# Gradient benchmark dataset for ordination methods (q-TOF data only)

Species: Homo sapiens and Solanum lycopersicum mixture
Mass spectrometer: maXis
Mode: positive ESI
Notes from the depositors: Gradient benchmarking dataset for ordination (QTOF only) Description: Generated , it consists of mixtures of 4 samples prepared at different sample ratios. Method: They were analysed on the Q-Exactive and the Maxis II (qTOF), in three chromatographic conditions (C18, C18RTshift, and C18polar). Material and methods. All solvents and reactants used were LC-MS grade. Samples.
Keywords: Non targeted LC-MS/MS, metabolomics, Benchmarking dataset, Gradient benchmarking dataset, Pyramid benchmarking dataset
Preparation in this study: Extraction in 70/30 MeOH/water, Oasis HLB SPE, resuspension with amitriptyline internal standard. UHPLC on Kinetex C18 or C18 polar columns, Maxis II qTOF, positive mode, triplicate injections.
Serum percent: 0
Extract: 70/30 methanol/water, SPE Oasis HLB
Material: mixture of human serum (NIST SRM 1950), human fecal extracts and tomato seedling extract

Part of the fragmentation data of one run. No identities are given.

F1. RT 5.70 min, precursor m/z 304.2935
≤ 15 %:
90.944, 127.989, 136.088, 136.933, 172.950, 190.955, 246.994
15–50 %:
91.054, 213.237
> 50 %:
212.236

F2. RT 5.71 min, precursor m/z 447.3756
≤ 15 %:
107.085, 150.097, 174.102, 203.142, 383.154, 419.170
15–50 %:
175.110, 190.128
> 50 %:
149.095, 189.126

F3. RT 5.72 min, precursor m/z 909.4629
15–50 %:
189.122, 393.222, 501.344, 747.429
> 50 %:
313.272, 335.257, 339.292, 487.375, 631.256, 681.341

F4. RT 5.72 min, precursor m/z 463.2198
≤ 15 %:
135.116, 190.131, 267.084, 335.259
15–50 %:
165.090, 175.113, 203.141, 285.100
> 50 %:
149.095, 189.126

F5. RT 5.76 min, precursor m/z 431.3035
≤ 15 %:
116.033
15–50 %:
106.048, 135.117, 147.114, 150.099, 280.261, 395.288
> 50 %:
145.060, 149.096, 189.127

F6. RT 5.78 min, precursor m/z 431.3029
≤ 15 %:
298.273
15–50 %:
116.032, 149.095, 163.070, 189.130, 233.226, 251.235, 280.263
> 50 %:
106.048, 145.060

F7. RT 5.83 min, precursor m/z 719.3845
≤ 15 %:
145.047, 251.123, 285.100, 307.229, 470.204, 493.265, 557.342
15–50 %:
469.205, 492.264
> 50 %:
491.263

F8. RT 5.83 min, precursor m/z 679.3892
15–50 %:
121.100, 135.114, 285.101, 285.168, 308.226, 429.215
> 50 %:
193.120, 211.133, 307.225, 517.348

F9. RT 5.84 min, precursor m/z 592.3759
≤ 15 %:
157.096, 182.092, 199.117, 200.101, 218.131, 261.091, 286.148, 320.135, 367.280
> 50 %:
217.128

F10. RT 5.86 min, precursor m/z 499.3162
15–50 %:
95.085, 165.090, 263.233, 338.272, 339.287, 415.320, 459.245, 469.367
> 50 %:
184.075, 337.270

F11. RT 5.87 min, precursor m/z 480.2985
≤ 15 %:
109.100, 149.131, 155.008, 166.094, 265.251, 309.297
15–50 %:
308.293, 340.293
> 50 %:
165.090, 339.289

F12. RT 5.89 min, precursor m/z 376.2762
≤ 15 %:
107.046, 109.098, 124.046, 137.058, 151.079, 163.075, 177.086, 303.195
15–50 %:
149.060
> 50 %:
123.042

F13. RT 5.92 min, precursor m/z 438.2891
≤ 15 %:
98.983, 155.014, 268.292, 285.298, 364.260, 420.286, 438.295
15–50 %:
267.288, 284.292
> 50 %:
266.284

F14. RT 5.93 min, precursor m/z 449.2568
≤ 15 %:
109.099, 119.084, 123.116, 149.096, 263.235
15–50 %:
95.084, 112.999, 169.024, 338.274
> 50 %:
337.274

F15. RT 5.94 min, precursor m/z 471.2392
≤ 15 %:
109.101, 119.087, 121.102, 147.119, 149.096
15–50 %:
134.981, 338.273
> 50 %:
98.983, 155.009, 337.273

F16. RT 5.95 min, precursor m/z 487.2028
15–50 %:
168.954, 186.967, 228.974, 242.993, 319.189, 401.165, 413.180, 473.198
> 50 %:
204.978, 337.202

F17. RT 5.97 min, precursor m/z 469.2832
≤ 15 %:
149.096, 150.104, 189.129, 190.126, 229.046, 337.271, 427.283
15–50 %:
98.982, 327.291
> 50 %:
155.010

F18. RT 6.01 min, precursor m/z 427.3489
15–50 %:
109.100, 147.115, 159.118, 161.132, 175.145, 177.163, 187.150, 189.165, 201.161
> 50 %:
149.095

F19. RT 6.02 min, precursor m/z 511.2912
≤ 15 %:
98.983, 135.115, 173.022, 177.162, 247.239, 265.254, 341.297
15–50 %:
155.010, 340.291
> 50 %:
339.289

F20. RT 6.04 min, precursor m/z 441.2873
> 50 %:
105.070, 133.101, 147.116, 159.115, 173.131, 175.142, 189.165, 199.149, 201.162, 367.298

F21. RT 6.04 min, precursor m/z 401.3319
≤ 15 %:
115.962, 117.956, 133.970, 147.113, 151.070, 189.125, 240.269, 255.213, 383.328
> 50 %:
149.096

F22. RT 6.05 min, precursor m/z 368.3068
≤ 15 %:
129.072, 149.092, 155.081, 183.118, 294.274, 324.318, 339.215, 348.263
15–50 %:
323.318
> 50 %:
322.310

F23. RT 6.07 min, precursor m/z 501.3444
≤ 15 %:
165.087, 186.974, 205.118, 206.980, 335.183, 469.361, 499.307
15–50 %:
204.977, 242.995
> 50 %:
499.374

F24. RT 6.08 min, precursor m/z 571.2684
15–50 %:
112.074, 336.162, 458.193, 487.195
> 50 %:
192.102, 201.054, 310.143, 338.138, 373.107, 486.190

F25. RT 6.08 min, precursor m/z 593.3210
≤ 15 %:
181.105, 273.158, 303.159, 308.124, 466.231
15–50 %:
180.101, 302.158
> 50 %:
301.154

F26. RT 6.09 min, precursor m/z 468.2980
≤ 15 %:
95.083, 149.097, 173.022, 189.126, 229.048, 296.305, 328.297
15–50 %:
98.982, 327.288
> 50 %:
155.010

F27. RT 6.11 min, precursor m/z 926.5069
15–50 %:
171.111, 183.147, 456.229, 485.227, 491.275, 598.308, 668.338
> 50 %:
371.139, 484.225, 597.312

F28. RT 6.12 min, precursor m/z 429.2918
15–50 %:
173.096, 185.132, 199.148, 229.159, 285.186, 315.231, 393.281, 412.293
> 50 %:
267.174, 411.288

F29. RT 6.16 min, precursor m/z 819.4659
15–50 %:
121.104, 132.090, 283.125, 351.213, 391.288, 569.286, 598.448, 816.458
> 50 %:
491.264, 817.468

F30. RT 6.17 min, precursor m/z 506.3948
≤ 15 %:
86.095, 105.109, 165.092, 184.071, 503.362
15–50 %:
132.101
> 50 %:
104.106

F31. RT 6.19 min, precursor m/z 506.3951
≤ 15 %:
105.108, 133.104
15–50 %:
132.101
> 50 %:
104.106

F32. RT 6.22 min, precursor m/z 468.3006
≤ 15 %:
98.981, 109.098, 149.098, 229.047, 297.299, 337.275
15–50 %:
155.010, 296.294, 328.293
> 50 %:
327.288

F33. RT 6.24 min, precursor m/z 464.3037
≤ 15 %:
145.101, 150.094, 191.104, 446.309
15–50 %:
149.095, 151.075, 189.126, 293.306, 310.310
> 50 %:
292.300

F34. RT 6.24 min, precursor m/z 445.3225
≤ 15 %:
95.081, 121.099, 152.079, 165.092, 175.110, 203.102, 205.123, 231.142
15–50 %:
191.106
> 50 %:
151.074

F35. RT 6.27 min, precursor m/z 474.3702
≤ 15 %:
135.116, 187.147, 189.167, 190.169, 201.169
15–50 %:
132.100, 149.096, 203.178, 205.159
> 50 %:
104.106

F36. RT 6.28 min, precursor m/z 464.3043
≤ 15 %:
98.982, 149.096, 155.008, 189.125, 311.313, 390.278, 446.300
15–50 %:
293.303, 310.311
> 50 %:
292.300

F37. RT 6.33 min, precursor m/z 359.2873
15–50 %:
93.069, 95.083, 105.068, 107.085, 109.100, 147.116, 149.132, 163.146
> 50 %:
121.099, 135.115

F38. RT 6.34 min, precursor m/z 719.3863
≤ 15 %:
249.107, 281.173, 442.174, 491.259, 492.271, 519.290, 520.284, 717.381
15–50 %:
441.174
> 50 %:
719.397

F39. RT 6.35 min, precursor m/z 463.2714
≤ 15 %:
109.101, 123.113, 149.096, 183.041
15–50 %:
95.084, 98.984, 127.014, 155.008, 338.280
> 50 %:
337.273

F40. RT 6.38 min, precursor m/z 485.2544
≤ 15 %:
95.085, 109.098, 119.085, 123.116, 161.131, 245.219, 338.275, 359.257
> 50 %:
148.996, 337.272

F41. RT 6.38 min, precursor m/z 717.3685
≤ 15 %:
149.133, 324.285, 341.280, 441.180
15–50 %:
249.108, 359.288, 467.189, 469.207, 492.264
> 50 %:
491.261

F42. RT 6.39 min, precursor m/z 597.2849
≤ 15 %:
112.073, 169.065, 175.039, 199.073
15–50 %:
201.055, 228.072, 287.147, 312.158
> 50 %:
227.070, 286.141

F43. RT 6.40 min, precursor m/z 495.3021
≤ 15 %:
109.099, 156.013, 165.094, 173.019, 184.072, 230.051, 354.307
15–50 %:
98.982, 353.307
> 50 %:
155.011

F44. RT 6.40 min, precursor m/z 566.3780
≤ 15 %:
149.129, 151.073, 166.094, 177.092, 191.108, 205.122, 359.293, 427.357, 428.361
> 50 %:
165.090

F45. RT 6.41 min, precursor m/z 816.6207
15–50 %:
148.997, 173.127, 256.214, 337.275, 441.326, 485.268, 673.497, 814.487
> 50 %:
255.211, 501.231

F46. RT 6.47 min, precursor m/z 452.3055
≤ 15 %:
133.096, 147.111, 151.075, 351.272, 452.307
15–50 %:
137.059, 177.089, 281.302, 298.312
> 50 %:
280.299

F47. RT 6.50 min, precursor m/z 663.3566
≤ 15 %:
207.035, 292.155, 337.199, 492.264, 622.028
15–50 %:
149.130, 230.158, 413.171
> 50 %:
229.156, 491.259

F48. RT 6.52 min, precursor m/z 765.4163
15–50 %:
324.127, 335.254, 407.166
> 50 %:
297.161, 345.199, 491.259, 515.247, 663.368, 745.380, 763.421

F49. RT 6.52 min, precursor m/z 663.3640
≤ 15 %:
207.097, 309.130, 335.206, 492.260, 622.026
15–50 %:
230.156, 413.184, 491.263
> 50 %:
229.156, 663.374

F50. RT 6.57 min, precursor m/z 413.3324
≤ 15 %:
83.078, 107.084, 109.103, 123.040, 123.078, 149.097, 205.123
15–50 %:
177.088, 191.107
> 50 %:
151.074

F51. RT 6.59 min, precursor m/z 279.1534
≤ 15 %:
110.976, 121.004, 150.024, 151.031, 187.065, 239.135, 276.155
15–50 %:
257.142, 275.153
> 50 %:
149.021

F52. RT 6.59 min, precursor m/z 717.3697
≤ 15 %:
127.040
15–50 %:
275.148, 297.068, 307.221, 492.270, 643.274, 657.292, 685.288
> 50 %:
467.192, 491.260

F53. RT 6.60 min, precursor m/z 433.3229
≤ 15 %:
147.118, 162.136, 173.131, 185.130, 256.215
15–50 %:
255.209, 274.226, 415.317
> 50 %:
161.132, 273.221

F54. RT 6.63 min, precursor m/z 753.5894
≤ 15 %:
149.131, 163.147, 195.138, 209.154, 249.185, 263.200, 323.272
15–50 %:
341.284, 360.298
> 50 %:
359.294

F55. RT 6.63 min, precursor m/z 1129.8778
≤ 15 %:
195.138, 209.154, 223.169, 249.186, 263.200, 323.274, 341.284, 342.286
15–50 %:
360.297
> 50 %:
359.294

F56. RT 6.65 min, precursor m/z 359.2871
15–50 %:
95.084, 109.100, 133.100, 147.116, 163.148, 189.163
> 50 %:
107.084, 121.100, 135.116, 149.132

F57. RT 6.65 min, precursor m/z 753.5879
≤ 15 %:
149.131, 163.147, 195.137, 209.153, 249.184, 263.200, 323.273
15–50 %:
341.283, 360.297
> 50 %:
359.294

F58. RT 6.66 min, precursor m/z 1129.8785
≤ 15 %:
195.137, 209.153, 249.184, 263.200, 323.273, 341.283, 342.287, 361.301
15–50 %:
360.297
> 50 %:
359.294

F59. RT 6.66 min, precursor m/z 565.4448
15–50 %:
135.116, 149.131, 163.147, 195.137, 249.184, 263.202, 323.273, 341.284, 360.297
> 50 %:
359.294

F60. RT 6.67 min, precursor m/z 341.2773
15–50 %:
107.085, 135.115, 161.131, 199.148
> 50 %:
147.115, 187.146, 201.163, 213.162, 227.177, 323.271

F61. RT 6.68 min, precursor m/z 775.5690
≤ 15 %:
359.292, 401.292, 415.247, 433.263, 755.528
15–50 %:
400.289
> 50 %:
399.286

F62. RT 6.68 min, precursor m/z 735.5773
≤ 15 %:
135.116, 149.133, 177.164, 209.153
15–50 %:
195.136, 249.184, 323.274, 341.282, 360.294
> 50 %:
359.294

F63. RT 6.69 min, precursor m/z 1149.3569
≤ 15 %:
341.283, 357.280, 756.525, 774.560
15–50 %:
360.298, 400.291, 755.529, 773.543
> 50 %:
359.294, 399.287

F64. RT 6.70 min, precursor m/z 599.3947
≤ 15 %:
133.099, 157.100, 183.117, 185.132, 222.157, 247.172
15–50 %:
203.142, 287.197
> 50 %:
165.090, 221.153

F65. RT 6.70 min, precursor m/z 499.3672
≤ 15 %:
236.153, 397.243, 415.254, 434.260, 470.371, 497.354
15–50 %:
433.263, 469.363
> 50 %:
451.275, 499.374

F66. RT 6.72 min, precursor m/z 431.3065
15–50 %:
147.115, 149.096, 161.132, 173.131
> 50 %:
151.074, 255.210, 273.220, 299.237, 413.306, 429.317

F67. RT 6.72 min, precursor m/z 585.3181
≤ 15 %:
95.082, 109.100, 127.040, 191.001, 285.280, 286.284
15–50 %:
342.309, 558.021
> 50 %:
267.269, 341.305

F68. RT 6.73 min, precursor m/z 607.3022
≤ 15 %:
95.085, 415.255, 605.380
15–50 %:
156.046, 173.076, 184.042, 229.152, 230.988, 382.308
> 50 %:
381.298

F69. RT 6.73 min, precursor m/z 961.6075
≤ 15 %:
155.073, 169.030, 268.271, 285.284, 341.231, 343.316
15–50 %:
342.309, 359.315
> 50 %:
267.268, 341.304

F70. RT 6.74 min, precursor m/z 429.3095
15–50 %:
115.034, 147.117, 161.135, 269.191, 281.225, 287.202, 299.237, 413.307
> 50 %:
149.096, 151.075

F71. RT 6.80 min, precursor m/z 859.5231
15–50 %:
313.274, 335.254, 369.140, 372.321, 413.379, 483.248, 525.124, 666.470, 857.454
> 50 %:
169.024

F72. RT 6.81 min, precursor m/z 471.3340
15–50 %:
99.081, 123.039, 133.099, 137.089, 147.121, 183.122, 283.120, 322.274, 469.344
> 50 %:
321.275

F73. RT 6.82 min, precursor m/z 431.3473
≤ 15 %:
147.117, 152.078, 255.212, 273.217
15–50 %:
191.106, 253.193, 271.205
> 50 %:
151.074, 161.132, 289.215

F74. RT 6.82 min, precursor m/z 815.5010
> 50 %:
183.065, 184.068, 363.237, 367.158, 399.321, 471.347, 491.240, 552.548, 553.546, 813.428

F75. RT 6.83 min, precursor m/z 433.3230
≤ 15 %:
147.116, 272.209, 290.222
15–50 %:
162.134, 191.107, 253.194
> 50 %:
151.074, 161.132, 271.206, 289.215

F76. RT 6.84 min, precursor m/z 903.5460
15–50 %:
189.165, 253.040, 337.271, 469.236, 485.332, 491.288
> 50 %:
471.336

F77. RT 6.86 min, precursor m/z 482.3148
≤ 15 %:
165.091, 233.156, 247.169
15–50 %:
155.008, 173.135, 187.145, 191.181, 310.311, 342.307
> 50 %:
341.303

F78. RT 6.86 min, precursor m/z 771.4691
15–50 %:
155.068, 167.071, 396.197, 398.269, 416.290, 472.350, 520.378, 624.419
> 50 %:
397.272, 415.277

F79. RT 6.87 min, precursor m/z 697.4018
≤ 15 %:
137.095, 179.067, 275.153, 321.168, 321.225, 335.255, 339.219, 357.239, 639.412
> 50 %:
697.412

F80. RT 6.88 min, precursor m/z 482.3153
≤ 15 %:
95.087, 109.101, 147.112, 149.097, 155.009, 187.149, 311.319
15–50 %:
310.309, 342.308
> 50 %:
341.305

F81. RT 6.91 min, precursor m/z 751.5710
≤ 15 %:
135.115, 147.115, 161.132, 340.272, 359.291, 748.436
15–50 %:
339.267, 358.281, 375.288
> 50 %:
357.278

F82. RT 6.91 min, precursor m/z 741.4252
15–50 %:
193.123, 581.412
> 50 %:
161.131, 184.072, 211.137, 335.257, 357.284, 366.265, 579.338, 683.428

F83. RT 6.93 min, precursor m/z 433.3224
≤ 15 %:
147.116, 159.116, 173.133, 274.224, 357.277, 415.319
15–50 %:
161.132, 256.214
> 50 %:
255.210, 273.221

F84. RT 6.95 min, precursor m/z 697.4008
15–50 %:
301.124, 319.228, 323.256, 325.230, 357.282, 449.256, 524.508, 611.299, 640.397
> 50 %:
639.402

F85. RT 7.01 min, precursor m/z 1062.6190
> 50 %:
99.043, 104.106, 155.066, 327.136, 524.366, 547.356, 553.268, 588.603, 622.019

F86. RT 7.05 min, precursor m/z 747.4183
≤ 15 %:
223.094, 333.145, 357.228, 369.147, 375.239, 447.275, 470.202, 519.289
15–50 %:
469.202
> 50 %:
747.426

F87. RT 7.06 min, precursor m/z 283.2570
15–50 %:
97.063, 97.099, 109.100, 111.078, 149.131
> 50 %:
93.068, 95.084, 107.084, 121.100, 135.116

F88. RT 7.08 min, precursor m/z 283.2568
15–50 %:
91.053, 97.063, 97.100, 109.099, 149.131
> 50 %:
93.068, 95.084, 107.084, 121.099, 135.116

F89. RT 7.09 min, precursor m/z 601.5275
15–50 %:
135.115, 149.131, 153.126, 163.147, 167.142, 177.163, 266.255
> 50 %:
247.241, 265.252, 283.262

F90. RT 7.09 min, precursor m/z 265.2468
15–50 %:
91.053, 93.068, 97.063, 109.100, 149.133, 265.251
> 50 %:
95.084, 107.084, 121.100, 135.116

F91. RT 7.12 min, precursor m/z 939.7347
≤ 15 %:
339.220, 340.225, 358.234, 375.241, 376.245, 641.492
15–50 %:
357.230, 640.489
> 50 %:
639.486

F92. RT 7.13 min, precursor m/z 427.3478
≤ 15 %:
109.099, 137.095, 163.074, 166.093, 321.207, 339.219, 340.223, 357.231
15–50 %:
205.121
> 50 %:
165.090

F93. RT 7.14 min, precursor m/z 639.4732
≤ 15 %:
321.209, 322.212, 359.237, 376.246, 380.250
15–50 %:
340.220, 358.235, 375.242
> 50 %:
339.221, 357.231

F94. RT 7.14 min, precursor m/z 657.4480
≤ 15 %:
189.005, 203.022, 215.058, 271.084
15–50 %:
299.114, 339.180, 356.193, 357.192
> 50 %:
337.180, 355.192

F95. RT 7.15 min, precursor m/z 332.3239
≤ 15 %:
119.083, 193.036, 203.110, 218.862, 219.897, 287.133, 287.154
15–50 %:
241.269
> 50 %:
91.052, 240.268

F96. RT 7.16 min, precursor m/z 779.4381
15–50 %:
111.114, 184.070, 335.268, 481.361, 495.241, 501.250, 502.231
> 50 %:
283.157, 519.289, 663.382

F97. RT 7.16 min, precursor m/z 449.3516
≤ 15 %:
149.097, 152.079, 165.094, 169.026, 339.293, 430.347
15–50 %:
177.092, 205.122
> 50 %:
151.075, 191.106

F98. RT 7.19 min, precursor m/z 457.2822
≤ 15 %:
95.081, 149.095, 149.130, 183.037, 189.168, 205.119, 324.347, 357.233
15–50 %:
339.226
> 50 %:
165.091

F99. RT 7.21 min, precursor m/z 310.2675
≤ 15 %:
111.071, 122.060, 124.075, 149.133, 222.185, 265.273
15–50 %:
110.058, 264.267, 293.268
> 50 %:
292.262

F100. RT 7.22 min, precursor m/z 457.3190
≤ 15 %:
161.135, 183.063, 455.326
15–50 %:
95.084, 149.095, 166.097, 271.206, 313.274, 321.275
> 50 %:
165.091

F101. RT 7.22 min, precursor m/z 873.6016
≤ 15 %:
314.284, 398.488, 418.328, 870.588
15–50 %:
201.048, 417.333, 421.268, 457.333
> 50 %:
183.040, 313.273

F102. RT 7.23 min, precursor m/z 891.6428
≤ 15 %:
199.072, 313.275, 455.274, 455.332, 459.340, 889.667
15–50 %:
456.322, 458.331, 461.264
> 50 %:
457.326

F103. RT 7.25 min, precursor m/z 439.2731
≤ 15 %:
95.084, 184.043, 201.052, 239.240, 314.276
15–50 %:
98.982, 127.014
> 50 %:
155.009, 183.041, 313.273

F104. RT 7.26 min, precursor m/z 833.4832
15–50 %:
313.265, 349.280, 473.259, 831.521
> 50 %:
123.039, 155.070, 184.072, 365.225, 491.270, 583.326

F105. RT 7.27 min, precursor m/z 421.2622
≤ 15 %:
145.096, 220.170, 339.228, 355.217
15–50 %:
137.059, 138.063, 419.277
> 50 %:
98.983, 155.008, 183.041

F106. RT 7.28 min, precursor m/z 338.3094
≤ 15 %:
133.102, 254.284, 270.304, 310.328
15–50 %:
269.303
> 50 %:
268.300

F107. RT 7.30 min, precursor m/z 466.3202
≤ 15 %:
98.981, 155.011, 165.090, 313.328, 392.290, 448.322
15–50 %:
295.319, 312.326
> 50 %:
294.315

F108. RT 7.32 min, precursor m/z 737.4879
15–50 %:
201.050, 314.274, 321.240, 437.189, 622.025, 735.502
> 50 %:
183.042, 313.275, 436.334, 735.444

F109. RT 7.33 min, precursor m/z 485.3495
≤ 15 %:
95.084, 165.095, 166.092, 176.987, 181.081, 187.072, 445.254
15–50 %:
186.064, 322.275
> 50 %:
321.276

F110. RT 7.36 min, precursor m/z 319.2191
≤ 15 %:
107.060, 109.099, 119.083, 123.080, 137.093, 165.062, 166.095, 167.103, 205.119
> 50 %:
165.090

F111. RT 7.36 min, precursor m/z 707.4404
15–50 %:
111.045, 147.114, 184.073, 185.082, 253.139, 355.229, 385.161, 519.331, 622.030
> 50 %:
649.448

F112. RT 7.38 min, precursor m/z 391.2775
≤ 15 %:
121.061, 138.066, 149.095, 163.075, 178.093, 373.274
15–50 %:
165.091, 191.105
> 50 %:
137.058, 177.090

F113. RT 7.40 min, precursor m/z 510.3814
≤ 15 %:
98.980, 105.069, 185.074, 231.025, 256.266, 297.082
15–50 %:
104.106, 124.998, 155.010
> 50 %:
184.072

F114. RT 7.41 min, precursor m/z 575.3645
≤ 15 %:
149.082, 254.972, 303.110, 473.275, 515.448, 573.033, 573.312
15–50 %:
135.117, 518.368
> 50 %:
517.369

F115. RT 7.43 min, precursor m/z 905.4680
≤ 15 %:
183.044, 441.309
15–50 %:
165.089, 440.314, 444.336, 484.348, 485.360, 486.362, 681.346
> 50 %:
443.337

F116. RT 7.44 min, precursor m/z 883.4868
≤ 15 %:
105.067, 161.131, 261.216, 336.262
15–50 %:
171.116, 207.135, 542.393
> 50 %:
281.175, 335.260, 541.388

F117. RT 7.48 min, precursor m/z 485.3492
≤ 15 %:
160.071, 165.092, 186.062, 187.072, 323.279, 483.342
15–50 %:
322.278
> 50 %:
321.276

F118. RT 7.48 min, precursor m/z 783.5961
≤ 15 %:
184.073, 321.276, 483.346, 487.366
15–50 %:
486.363
> 50 %:
484.352, 485.359
